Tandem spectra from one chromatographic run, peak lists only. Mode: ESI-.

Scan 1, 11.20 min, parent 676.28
126.90/999;286.26/470;617.48/435;282.28/418;284.28/376;345.28/333;101.06/324;302.99/324

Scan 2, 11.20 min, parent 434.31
337.31/999

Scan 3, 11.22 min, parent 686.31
641.57/999;642.58/224;312.29/98;313.29/43;643.57/38;641.52/36;476.28/35;355.31/34;126.90/31

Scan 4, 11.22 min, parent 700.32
641.57/999;642.58/269;312.29/152;126.91/41;313.29/38

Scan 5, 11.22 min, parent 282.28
282.28/999;282.25/450

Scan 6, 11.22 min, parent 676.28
283.28/999;284.29/866;282.28/833;255.23/649;241.22/616

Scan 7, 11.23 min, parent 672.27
282.28/999;283.28/197

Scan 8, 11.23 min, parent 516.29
416.26/999;473.38/556

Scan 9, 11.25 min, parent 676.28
283.28/999;126.90/775;284.28/434

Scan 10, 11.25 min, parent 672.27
282.28/999;283.28/237

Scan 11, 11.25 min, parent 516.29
456.27/999;310.21/961;436.27/905;476.28/792;457.37/773;126.90/735

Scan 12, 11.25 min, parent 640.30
161.10/999

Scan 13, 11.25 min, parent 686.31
641.57/999;642.58/261;312.29/144;516.29/50;496.28/35;594.30/30

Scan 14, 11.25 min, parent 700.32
641.57/999;642.58/310;312.29/261;313.29/56;476.27/44;496.28/34;516.29/33;126.91/32

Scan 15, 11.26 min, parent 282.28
282.28/999;281.25/674

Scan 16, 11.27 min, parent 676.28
283.29/999;617.48/917;126.90/905;284.28/470

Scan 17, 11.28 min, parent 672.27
282.28/999;283.28/188

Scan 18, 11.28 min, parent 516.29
473.39/999;457.27/887;436.25/438

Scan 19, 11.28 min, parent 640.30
161.10/999;163.04/337;312.29/311;313.29/285

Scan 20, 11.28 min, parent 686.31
641.57/999;642.57/221;312.29/198;357.28/79;496.28/69

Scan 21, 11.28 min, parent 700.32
641.57/999;642.58/283;312.29/273;313.29/61;476.28/59;496.28/50;516.29/48;126.91/36

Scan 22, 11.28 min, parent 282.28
282.28/999

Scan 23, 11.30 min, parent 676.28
126.91/999;617.47/950

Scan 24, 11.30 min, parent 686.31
641.57/999;642.57/341;312.29/239;643.57/84;313.30/82;477.29/68;476.28/67;534.35/64

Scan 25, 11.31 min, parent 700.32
641.57/999;642.58/291;312.29/251;516.29/50;476.27/50;313.29/47;126.90/45;496.28/42;305.00/35;456.27/30

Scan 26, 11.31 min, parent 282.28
282.28/999;185.15/474

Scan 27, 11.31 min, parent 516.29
379.17/999

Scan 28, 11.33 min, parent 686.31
641.57/999;642.57/213;312.29/148;126.90/77;264.99/71;313.30/58;377.20/46;455.03/39

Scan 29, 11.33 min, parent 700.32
641.57/999;312.29/368;642.57/334;496.28/80;476.28/75;126.90/47;516.29/44;313.29/36;456.27/30

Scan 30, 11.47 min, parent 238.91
221.07/999;218.90/310

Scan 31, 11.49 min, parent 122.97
122.97/999

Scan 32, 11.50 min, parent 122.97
122.97/999

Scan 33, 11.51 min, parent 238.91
218.91/999;221.07/716;219.09/471;136.97/462;220.90/462;152.97/396

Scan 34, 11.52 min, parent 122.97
122.97/999

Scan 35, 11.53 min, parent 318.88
318.73/999;298.88/730

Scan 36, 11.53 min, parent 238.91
221.07/999;220.90/390;126.91/320;195.14/258;220.08/258;222.07/239

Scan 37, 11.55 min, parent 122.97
122.97/999

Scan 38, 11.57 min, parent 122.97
122.97/999

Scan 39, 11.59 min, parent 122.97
122.97/999

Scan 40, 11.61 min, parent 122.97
122.97/999

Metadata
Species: Asparagopsis taxiformis
Instrument: Bruker timsTOF
This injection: sampling year: 2021; time: Summer; material: gametophyte thalli; chromatography: Reversed phase; Phenomenex Kinetex C18 (50 x 2.1mm,1.7um)
Project: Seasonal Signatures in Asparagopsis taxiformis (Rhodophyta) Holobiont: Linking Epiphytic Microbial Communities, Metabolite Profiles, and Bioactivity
